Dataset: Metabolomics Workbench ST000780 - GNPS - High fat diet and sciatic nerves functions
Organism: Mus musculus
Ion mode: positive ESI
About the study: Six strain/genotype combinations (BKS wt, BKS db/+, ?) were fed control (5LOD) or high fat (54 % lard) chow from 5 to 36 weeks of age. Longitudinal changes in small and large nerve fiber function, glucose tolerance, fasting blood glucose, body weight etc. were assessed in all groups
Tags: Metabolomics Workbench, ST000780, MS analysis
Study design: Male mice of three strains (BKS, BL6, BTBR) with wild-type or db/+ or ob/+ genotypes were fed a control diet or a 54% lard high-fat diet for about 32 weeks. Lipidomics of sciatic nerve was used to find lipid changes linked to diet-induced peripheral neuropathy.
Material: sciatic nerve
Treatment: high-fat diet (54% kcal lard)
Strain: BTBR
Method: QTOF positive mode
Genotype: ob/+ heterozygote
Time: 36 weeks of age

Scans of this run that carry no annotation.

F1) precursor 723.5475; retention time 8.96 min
<59.0629, 44> / <323.2254, 308>
<341.2350, 43> / <379.2508, 29>
<397.2660, 21> / <607.4961, 16>
<661.4079, 17> / <663.5231, 450>
<706.4919, 25> / <723.5449, 999>

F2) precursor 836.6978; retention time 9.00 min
<519.4370, 26> / <521.4550, 30>
<523.4712, 12> / <531.4009, 10>
<537.4139, 186> / <545.4537, 77>
<547.4674, 43> / <549.4853, 100>
<563.4287, 287> / <565.4823, 38>
<573.4851, 16> / <575.4992, 112>
<577.5165, 242> / <591.4953, 32>
<603.5319, 31> / <653.5997, 12>
<689.6406, 16> / <777.5916, 23>
<787.6390, 21> / <801.6937, 101>
<819.7018, 49> / <836.6962, 999>

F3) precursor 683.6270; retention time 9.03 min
<59.0632, 315> / <383.3148, 84>
<384.3182, 115> / <409.3310, 121>
<410.3318, 169> / <577.5192, 30>
<578.5211, 252> / <683.6180, 999>

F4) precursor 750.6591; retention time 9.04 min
<59.0626, 999> / <60.0656, 64>
<264.2730, 51> / <265.2728, 41>
<361.2718, 85> / <390.2870, 88>
<609.5363, 39> / <609.5462, 35>
<632.6450, 59> / <633.6355, 200>
<651.6448, 136> / <707.4851, 96>
<709.3778, 298> / <748.2883, 68>

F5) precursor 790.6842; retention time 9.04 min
<100.1127, 75> / <184.0730, 205>
<185.0760, 41> / <605.5491, 999>

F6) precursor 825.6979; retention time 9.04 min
<59.0624, 8> / <135.1146, 8>
<184.0710, 13> / <185.1203, 10>
<201.0451, 7> / <438.2943, 14>
<492.3735, 13> / <497.3840, 13>
<523.3975, 106> / <524.4024, 174>
<525.4183, 79> / <526.4141, 132>
<536.4731, 6> / <550.4797, 11>
<551.4340, 11> / <552.4163, 11>
<552.4351, 21> / <564.4963, 9>
<577.5207, 6> / <578.5266, 22>
<605.5509, 49> / <606.5486, 146>
<631.5801, 14> / <642.6085, 6>
<684.6016, 7> / <765.4853, 7>
<766.5957, 8> / <776.6376, 34>
<788.6115, 8> / <790.6678, 11>
<807.6625, 6> / <807.6768, 8>
<808.6752, 19> / <823.0301, 12>
<825.6924, 999>

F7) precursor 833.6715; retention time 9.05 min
<184.0726, 69> / <602.5181, 27>
<689.6386, 61> / <690.6435, 141>
<691.6513, 128> / <692.6527, 681>
<833.6750, 999>

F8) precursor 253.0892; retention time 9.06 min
<59.0634, 424> / <88.9382, 37>
<114.9535, 32> / <116.9687, 794>
<134.9785, 66> / <195.0367, 999>
<253.0922, 101>

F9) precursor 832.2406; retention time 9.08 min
<184.0734, 52> / <281.0519, 30>
<355.0691, 94> / <689.6401, 121>
<690.6453, 999> / <691.6480, 701>
<832.2361, 403>

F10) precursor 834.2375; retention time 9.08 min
<184.0730, 58> / <207.0373, 15>
<221.0836, 30> / <223.0838, 11>
<266.9950, 11> / <281.0502, 32>
<283.0468, 19> / <355.0675, 89>
<356.0706, 56> / <357.0694, 70>
<415.0368, 15> / <430.0816, 13>
<503.1081, 17> / <504.1033, 11>
<505.1077, 26> / <533.4210, 17>
<535.4331, 33> / <547.4648, 9>
<561.4594, 15> / <575.4896, 19>
<577.5045, 11> / <579.1235, 11>
<601.5188, 10> / <602.5128, 12>
<605.5450, 11> / <689.6315, 12>
<690.6526, 50> / <691.6474, 59>
<692.6520, 161> / <693.6544, 58>
<809.6586, 19> / <815.6799, 20>
<815.7123, 22> / <817.2178, 12>
<831.5312, 12> / <834.2368, 999>

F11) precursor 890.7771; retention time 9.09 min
<311.2578, 47> / <313.2734, 48>
<337.2736, 90> / <339.2906, 67>
<573.4846, 222> / <575.5026, 681>
<591.4971, 216> / <593.5106, 129>
<599.5035, 55> / <601.5184, 340>
<602.5211, 34> / <603.5237, 64>
<617.5136, 205> / <619.5264, 141>
<832.6793, 35> / <855.7396, 999>
<873.7491, 519> / <890.7739, 927>

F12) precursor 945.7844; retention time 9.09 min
<59.0636, 20> / <100.1131, 8>
<184.0718, 12> / <602.5408, 8>
<751.5729, 8> / <762.6556, 18>
<830.6605, 14> / <845.6843, 6>
<846.6910, 20> / <858.6922, 105>
<885.5440, 6> / <885.6246, 8>
<886.6332, 23> / <887.6802, 12>
<901.6262, 7> / <910.7627, 16>
<928.7950, 10> / <942.7275, 8>
<945.7847, 999>

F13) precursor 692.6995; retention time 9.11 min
<59.0627, 200> / <577.5208, 383>
<616.6341, 16> / <634.6531, 24>
<675.4794, 18> / <690.5044, 19>
<692.7016, 999>

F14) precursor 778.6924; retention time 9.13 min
<83.0864, 11> / <100.1130, 118>
<193.0167, 14> / <209.0135, 10>
<221.0479, 66> / <237.0412, 14>
<387.2885, 17> / <389.3023, 17>
<389.3143, 11> / <392.2902, 9>
<461.2930, 11> / <473.3289, 63>
<489.3182, 17> / <491.3396, 19>
<547.4644, 10> / <549.4843, 29>
<575.5072, 11> / <605.5519, 24>
<663.6204, 31> / <720.5720, 17>
<725.6020, 22> / <725.6307, 13>
<731.5955, 10> / <743.6243, 286>
<760.6445, 9> / <761.6381, 32>
<776.1765, 9> / <778.6816, 999>

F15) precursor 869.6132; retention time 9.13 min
<184.0738, 569> / <587.4671, 34>
<683.5930, 72> / <684.5994, 46>
<686.6248, 77> / <711.6181, 59>
<807.5815, 73> / <810.6027, 132>
<811.6601, 32> / <835.6221, 91>
<843.7322, 74> / <844.6744, 721>
<846.7072, 32> / <847.6950, 31>
<851.7488, 41> / <858.6967, 219>
<865.7024, 75> / <865.7343, 30>
<866.6594, 999> / <869.6161, 307>

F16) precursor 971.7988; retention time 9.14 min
<184.0737, 48> / <872.7077, 999>
<911.6492, 54> / <971.7965, 260>

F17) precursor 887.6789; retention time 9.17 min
<184.0731, 293> / <339.2879, 81>
<340.2959, 64> / <425.3994, 101>
<426.4036, 63> / <573.4905, 84>
<574.4922, 168> / <575.4962, 86>
<576.4962, 156> / <587.4716, 213>
<588.4711, 387> / <589.4814, 289>
<590.4846, 554> / <599.4954, 60>
<600.5077, 135> / <601.5223, 139>
<602.5253, 268> / <608.4629, 110>
<614.4877, 251> / <615.4869, 86>
<615.5116, 73> / <616.5037, 269>
<689.6398, 134> / <690.6453, 234>
<707.7039, 146> / <725.7247, 321>
<821.6061, 108> / <829.6992, 60>
<835.6215, 96> / <870.7256, 999>
<872.7034, 854> / <873.7267, 57>
<879.7232, 88> / <880.6733, 695>
<884.7124, 83> / <885.7183, 82>

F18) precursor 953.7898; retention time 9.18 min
<59.0628, 28> / <184.0713, 15>
<621.3108, 7> / <759.5667, 12>
<759.6046, 10> / <759.6409, 6>
<769.5807, 8> / <836.6284, 20>
<864.5648, 6> / <868.6550, 9>
<872.6637, 11> / <872.7066, 9>
<872.7351, 9> / <873.7111, 88>
<894.6775, 8> / <895.7036, 115>
<905.6989, 6> / <935.8090, 42>
<935.8596, 5> / <936.8077, 14>
<950.7253, 5> / <953.7852, 999>

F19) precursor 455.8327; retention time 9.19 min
<163.0158, 34> / <321.2112, 999>
<339.2219, 103> / <407.3201, 192>
<455.8328, 290>

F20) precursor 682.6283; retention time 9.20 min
<311.2628, 70> / <339.2897, 318>
<381.3163, 52> / <383.3125, 81>
<383.3528, 339> / <397.3779, 31>
<409.3345, 66> / <411.3814, 130>
<577.5138, 72> / <647.5946, 999>
<665.4462, 45> / <665.6031, 90>
<682.6281, 662>

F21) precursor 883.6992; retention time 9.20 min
<184.0738, 123> / <711.6260, 72>
<835.6156, 136> / <872.7086, 999>
<873.7062, 62> / <883.7009, 153>

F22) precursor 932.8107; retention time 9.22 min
<184.0733, 71> / <873.7113, 127>
<874.7142, 999>

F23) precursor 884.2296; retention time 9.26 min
<184.0731, 219> / <711.6232, 92>
<712.6276, 61> / <835.6160, 137>
<836.6187, 114> / <872.7075, 999>
<873.7103, 937> / <874.7130, 37>

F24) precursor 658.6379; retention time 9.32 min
<360.3511, 159> / <640.6249, 999>
<658.6399, 128>

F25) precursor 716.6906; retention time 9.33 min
<59.0630, 342> / <339.2862, 21>
<378.2764, 17> / <575.4943, 12>
<681.5870, 13> / <714.4172, 10>
<716.6882, 999>

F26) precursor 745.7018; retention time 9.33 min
<70.0679, 15> / <88.0774, 229>
<91.9449, 10> / <123.1187, 11>
<184.0719, 66> / <264.2635, 12>
<603.5204, 24> / <604.5401, 229>
<630.5552, 65> / <727.6010, 27>
<745.7062, 999>

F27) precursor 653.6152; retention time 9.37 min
<339.2835, 35> / <340.2869, 44>
<341.3120, 114> / <368.3164, 40>
<369.3359, 168> / <396.3507, 33>
<635.5954, 999> / <636.6044, 91>
<653.6168, 46>

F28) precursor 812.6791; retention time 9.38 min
<184.0732, 33> / <264.2690, 97>
<515.4071, 78> / <517.4251, 28>
<541.4264, 29> / <545.4570, 47>
<547.4693, 26> / <571.4683, 24>
<573.4870, 71> / <597.4885, 28>
<599.5032, 94> / <601.5165, 83>
<614.6183, 60> / <627.5334, 19>
<632.6301, 202> / <650.6420, 38>
<794.6832, 476> / <795.6442, 62>
<812.6767, 999>

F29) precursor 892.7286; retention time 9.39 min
<313.2738, 65> / <339.2889, 81>
<465.3579, 32> / <547.4744, 48>
<573.4869, 53> / <575.5024, 992>
<577.5179, 818> / <578.5205, 50>
<579.5244, 53> / <591.4909, 52>
<592.5004, 54> / <593.5076, 213>
<601.5166, 597> / <603.5323, 444>
<605.5413, 48> / <618.5189, 35>
<619.5255, 308> / <747.6340, 31>
<833.5975, 45> / <839.7447, 46>
<857.7564, 999> / <875.7660, 546>

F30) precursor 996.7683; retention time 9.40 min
<100.1128, 11> / <227.1295, 7>
<339.2922, 8> / <365.2658, 7>
<383.2306, 6> / <383.2411, 9>
<393.2653, 14> / <395.2769, 6>
<399.2465, 7> / <449.3589, 6>
<464.3781, 7> / <465.3946, 10>
<489.3640, 5> / <491.3705, 14>
<493.3904, 52> / <503.4146, 21>
<505.4248, 7> / <507.3685, 7>
<509.3854, 15> / <550.5494, 5>
<551.3882, 6> / <675.5135, 8>
<796.6227, 5> / <802.6730, 7>
<840.6500, 8> / <851.6812, 27>
<872.6948, 9> / <872.7353, 8>
<894.6710, 7> / <895.6931, 5>
<911.6744, 6> / <936.6594, 5>
<978.8428, 100> / <996.7682, 999>

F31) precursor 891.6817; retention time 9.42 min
<184.0733, 31> / <279.2291, 43>
<339.2878, 36> / <504.3437, 164>
<573.4885, 97> / <574.4891, 175>
<575.4985, 105> / <576.5059, 257>
<577.5161, 498> / <578.5189, 999>
<590.4501, 105> / <590.4763, 84>
<591.4932, 507> / <592.4984, 748>
<593.5097, 59> / <594.5146, 80>
<599.5041, 31> / <600.5089, 95>
<601.5168, 138> / <602.5215, 329>
<603.5306, 179> / <604.5367, 314>
<606.5530, 37> / <617.5103, 515>
<618.5125, 947> / <619.5251, 68>
<620.5274, 121> / <689.6462, 63>
<707.5035, 74> / <750.5553, 41>
<838.7199, 34> / <851.5891, 39>
<856.7432, 713> / <872.7077, 92>
<873.7311, 82> / <874.7480, 264>

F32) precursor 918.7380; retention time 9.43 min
<337.2729, 34> / <339.2896, 116>
<491.3709, 43> / <573.4858, 60>
<575.5009, 34> / <599.4996, 38>
<601.5173, 835> / <603.5328, 711>
<604.5356, 47> / <605.5382, 51>
<617.5125, 63> / <618.5159, 61>
<619.5253, 350> / <773.6486, 35>
<860.6997, 33> / <865.7578, 38>
<883.7703, 999> / <901.7810, 391>

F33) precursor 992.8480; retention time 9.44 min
<264.2689, 81> / <427.3039, 31>
<530.5309, 48> / <548.5368, 166>
<974.8327, 999> / <992.8417, 683>

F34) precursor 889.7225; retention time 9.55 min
<184.0718, 212> / <185.0776, 80>
<186.0772, 43> / <195.0359, 53>
<277.2156, 63> / <278.2203, 47>
<572.4760, 54> / <573.4838, 65>
<574.4871, 108> / <575.5060, 279>
<576.5060, 587> / <577.5177, 187>
<578.5200, 368> / <589.4791, 227>
<590.4858, 472> / <591.4941, 114>
<592.5015, 138> / <598.4904, 54>
<601.5152, 64> / <602.5248, 150>
<603.5294, 33> / <604.5313, 91>
<615.4980, 312> / <616.5003, 807>
<617.5106, 77> / <618.5124, 174>
<704.6603, 135> / <746.6039, 37>
<854.7330, 271> / <872.7365, 999>
<887.7220, 47>

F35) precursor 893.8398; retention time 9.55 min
<339.2906, 30> / <573.4897, 37>
<574.4889, 52> / <575.5024, 477>
<576.5063, 856> / <577.5177, 156>
<578.5208, 349> / <593.5074, 87>
<594.5129, 98> / <601.5188, 116>
<602.5206, 277> / <603.5327, 437>
<604.5369, 999> / <606.5526, 36>
<619.5213, 63> / <620.5259, 110>
<840.7548, 46> / <858.7590, 767>
<876.7716, 284>

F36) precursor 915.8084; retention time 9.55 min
<195.0362, 165> / <277.2160, 75>
<278.2176, 30> / <598.4919, 49>
<599.5082, 48> / <600.5059, 87>
<601.5204, 149> / <602.5197, 316>
<603.5342, 119> / <604.5356, 263>
<615.4951, 455> / <616.5008, 811>
<617.5118, 124> / <618.5156, 264>
<880.7419, 185> / <898.7541, 999>

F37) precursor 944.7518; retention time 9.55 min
<184.0733, 24> / <489.3588, 12>
<491.3714, 120> / <493.3927, 19>
<501.3937, 45> / <502.4019, 11>
<503.4101, 28> / <531.4023, 23>
<569.3322, 13> / <597.4816, 15>
<599.5025, 132> / <601.5159, 51>
<615.5016, 18> / <627.5321, 17>
<629.5551, 16> / <675.5372, 12>
<742.6087, 23> / <759.6357, 45>
<771.6093, 18> / <781.6327, 58>
<782.6445, 18> / <787.6255, 24>
<788.6366, 46> / <798.6558, 16>
<799.6627, 87> / <801.6785, 17>
<841.7198, 15> / <886.7233, 361>
<909.7861, 85> / <941.7372, 12>
<944.7532, 999>

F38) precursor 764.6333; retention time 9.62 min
<263.2368, 51> / <465.3939, 473>
<467.4093, 694> / <491.4095, 843>
<493.4247, 453> / <519.4410, 314>
<521.4564, 126> / <547.4724, 321>
<549.4881, 138> / <575.5030, 999>
<577.5186, 85> / <603.5341, 186>
<747.6497, 53>

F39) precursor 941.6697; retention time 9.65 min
<116.9680, 55> / <195.0360, 999>
<895.6675, 35> / <906.7519, 41>
<941.6757, 895>

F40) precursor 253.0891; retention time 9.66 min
<59.0631, 489> / <88.9369, 32>
<116.9684, 800> / <134.9787, 59>
<195.0367, 999> / <253.0912, 98>
